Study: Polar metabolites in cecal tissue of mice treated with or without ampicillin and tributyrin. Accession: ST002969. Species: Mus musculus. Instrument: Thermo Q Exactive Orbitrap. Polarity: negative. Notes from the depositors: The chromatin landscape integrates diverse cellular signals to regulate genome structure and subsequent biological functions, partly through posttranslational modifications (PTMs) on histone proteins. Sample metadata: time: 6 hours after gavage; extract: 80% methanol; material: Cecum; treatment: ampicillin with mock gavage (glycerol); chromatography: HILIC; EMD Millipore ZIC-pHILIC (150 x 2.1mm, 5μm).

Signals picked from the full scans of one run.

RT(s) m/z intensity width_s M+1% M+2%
486 495.118 3.9e5 15 20 4
491 166.054 4.2e5 8 - -
493 676.338 3.3e5 27 38 10
497 87.009 6.8e5 29 - -
502 135.031 9.9e6 15 5 -
502 115.004 6.6e5 56 - -
508 253.051 6.6e5 17 18 -
522 166.054 5.3e5 61 7 6
532 445.078 1.3e6 19 23 5
549 164.072 3.7e6 17 9 -
549 129.019 1.9e6 158 6 -
549 191.020 1.6e6 132 7 2
550 106.041 3.6e6 10 5 1
550 174.099 1.0e6 15 - -
550 107.036 8.9e5 10 4 -
550 128.010 5.4e5 88 - -
550 132.057 4.1e5 10 8 -
550 145.052 3.4e5 15 - -
558 166.018 2.2e6 23 4 4
558 218.103 9.0e5 21 10 -
560 166.054 4.0e5 59 - -
566 130.087 6.1e6 15 7 -
566 137.104 6.9e5 17 - -
569 296.617 7.8e5 19 31 -
570 594.241 1.4e6 19 30 9
573 103.040 1.1e6 29 6 -
577 267.073 3.2e6 17 11 1
577 135.031 4.1e5 17 - -
577 145.052 3.7e5 10 - -
587 61.988 4.9e7 44 - -
587 254.015 1.3e6 46 9 2
587 236.005 4.9e5 50 9 -
590 63.992 3.8e5 42 - -
592 146.966 1.2e6 34 - -
592 137.104 6.3e5 17 - -
594 83.025 5.9e5 31 - -
594 109.041 4.3e5 27 - -
604 462.192 1.3e6 34 22 3
608 145.052 3.8e5 10 - -
612 160.061 4.7e5 23 6 -
613 89.024 1.1e8 27 3 1
613 187.042 2.1e6 21 8 -
615 186.045 5.3e5 21 - -
617 72.996 3.2e5 6 - -
619 166.054 3.9e5 48 - -
629 243.062 4.7e5 15 11 -
631 199.038 1.1e6 17 6 -
633 148.044 2.3e6 17 7 6
633 203.083 9.1e5 17 12 -
633 154.058 5.1e5 15 - -
638 94.981 3.9e5 25 - -
642 151.026 1.2e7 23 5 -
644 106.041 1.8e6 8 - -
644 107.036 4.9e5 8 - -
665 151.061 1.1e6 19 5 1
667 116.072 2.6e6 15 6 -
667 194.103 2.1e6 10 7 -
667 114.056 1.9e6 12 5 -
667 152.002 9.8e5 25 - -
675 128.010 7.7e6 35 3 1
679 239.077 1.2e6 17 10 -
679 193.072 3.7e5 17 8 -
679 163.061 3.7e5 19 - -
694 128.035 7.9e6 15 6 1
696 155.010 8.1e5 15 8 -
696 206.103 4.9e5 15 10 -
696 308.099 3.9e5 12 14 -
698 71.014 4.0e5 25 - -
698 146.082 3.8e5 15 - -
700 179.056 9.6e5 19 7 1
700 367.105 7.0e5 15 14 3
700 113.024 3.6e5 21 6 -
700 59.014 3.2e5 21 - -
706 174.956 8.0e5 25 3 -
708 61.988 1.9e6 135 - -
708 146.046 1.2e6 14 6 -
708 227.067 1.0e6 196 - -
708 158.978 1.0e6 25 3 14
708 273.073 8.5e5 179 - -
712 157.037 9.5e5 21 5 -
717 189.040 1.5e6 12 8 1
719 124.991 5.9e6 14 2 4
719 102.020 3.3e5 27 4 -
729 181.072 8.2e6 21 6 1
729 371.136 1.7e6 17 13 3
729 180.067 6.2e5 15 - -
731 227.077 5.1e5 23 7 -
731 322.123 4.6e5 21 20 5
731 370.140 4.4e5 17 - -
737 75.009 4.5e5 173 3 -
739 137.036 5.8e5 17 7 -
739 106.041 5.1e5 8 - -
741 149.045 5.2e6 29 5 1
750 112.986 1.1e6 103 - -
756 209.067 4.1e5 16 8 -
768 187.097 5.0e5 14 9 -
774 105.019 7.4e5 17 - -
778 179.056 2.8e6 17 7 1
781 165.040 1.5e6 17 5 1
783 302.101 4.1e6 17 9 -
783 242.080 1.3e6 17 7 -
787 106.041 6.1e5 6 5 -
787 387.165 3.9e5 13 12 -
789 209.067 9.1e5 15 8 2
791 88.040 1.9e7 17 3 -
791 130.062 7.1e6 17 5 1
793 130.051 5.0e5 21 8 -
795 139.984 3.4e5 19 - -
795 283.113 3.1e5 19 10 -
795 586.096 3.3e5 13 22 5
798 290.088 1.0e6 15 12 2
798 207.051 3.5e5 19 11 -
804 106.041 1.2e6 10 - -
804 287.052 5.4e5 13 13 -
804 107.036 4.1e5 8 - -
806 118.051 8.7e6 15 5 1
806 123.061 5.7e5 13 - -
806 74.025 4.3e5 17 - -
808 163.025 2.0e6 15 6 -
808 103.004 1.1e6 15 4 -
810 138.020 7.1e5 27 - -
810 177.040 4.0e5 17 7 -
810 474.183 4.6e5 12 18 4
814 191.056 9.4e6 15 8 1
814 165.040 1.8e6 29 6 1
814 547.188 6.4e5 12 23 5
816 401.130 4.0e5 17 16 4
818 135.030 8.8e6 17 4 1
818 245.043 1.3e6 14 7 -
818 80.917 3.8e5 19 - -
818 78.919 3.6e5 19 - -
818 149.045 3.3e5 19 - -
823 154.062 1.4e6 27 7 -
827 168.836 2.0e6 15 - -
829 167.021 6.5e6 15 5 1
829 170.833 3.3e6 13 5 57
829 174.829 6.9e5 13 - -
829 335.049 4.4e5 12 11 -
829 377.085 3.5e5 13 14 30
831 179.056 9.8e6 15 6 1
831 96.970 5.6e6 21 1 38
831 208.986 5.3e5 21 8 33
831 236.077 4.4e5 13 9 -
833 226.996 4.1e6 19 7 33
833 173.009 8.4e5 19 8 -
833 99.009 5.5e5 21 4 -
833 134.895 3.8e5 29 - -
833 117.019 3.2e5 23 6 -
835 145.014 1.0e6 23 7 -
835 292.036 5.3e5 12 - -
835 466.124 1.1e6 12 16 3
837 125.001 3.3e5 17 - -
839 165.019 6.8e5 105 9 -
839 480.139 9.1e5 15 17 2
841 749.081 4.6e5 25 20 30
841 624.066 3.7e5 27 - -
843 197.808 1.6e6 8 - -
843 195.811 1.3e6 8 - -
843 199.805 8.6e5 8 - -
843 106.041 6.7e5 21 - -
843 242.034 5.9e5 15 - -
845 167.997 3.3e5 17 - -
846 125.007 7.3e5 17 - -
847 499.051 6.6e5 27 11 17
848 124.007 9.5e7 17 2 4
848 145.062 4.0e6 17 5 -
848 249.022 3.2e6 17 4 9
848 79.957 1.3e6 17 - -
850 125.004 3.5e5 19 - -
851 874.096 4.0e5 25 - -
864 165.040 3.4e6 15 5 2
866 128.010 6.7e5 8 - -
868 147.030 1.2e6 60 - -
868 74.025 3.9e5 19 - -
870 131.046 1.9e6 14 4 1
870 106.041 4.9e5 19 - -
871 262.057 3.2e5 33 - -
877 299.025 4.4e5 15 7 2
881 664.118 5.5e5 15 24 5
881 503.069 3.2e5 11 18 5
883 195.051 1.1e7 19 7 1
883 399.095 8.2e5 11 14 4
883 662.102 2.6e6 15 25 -
883 540.054 2.4e6 15 18 4
885 214.049 3.4e6 15 6 2
887 104.035 2.9e6 19 3 16
887 346.056 9.0e5 15 10 2
887 174.017 5.8e5 27 - -
889 174.088 9.3e5 15 6 -
889 379.069 5.7e5 23 17 4
889 131.083 4.7e5 15 6 -
889 461.151 5.7e5 15 18 5
894 175.025 2.1e7 17 7 1
894 115.004 7.2e5 17 - -
894 201.021 3.2e5 17 6 -
896 359.043 1.0e6 13 15 3
896 173.009 5.1e5 23 - -
900 306.076 6.1e6 17 10 4
904 106.041 4.5e5 6 - -
910 228.064 1.5e6 19 6 1
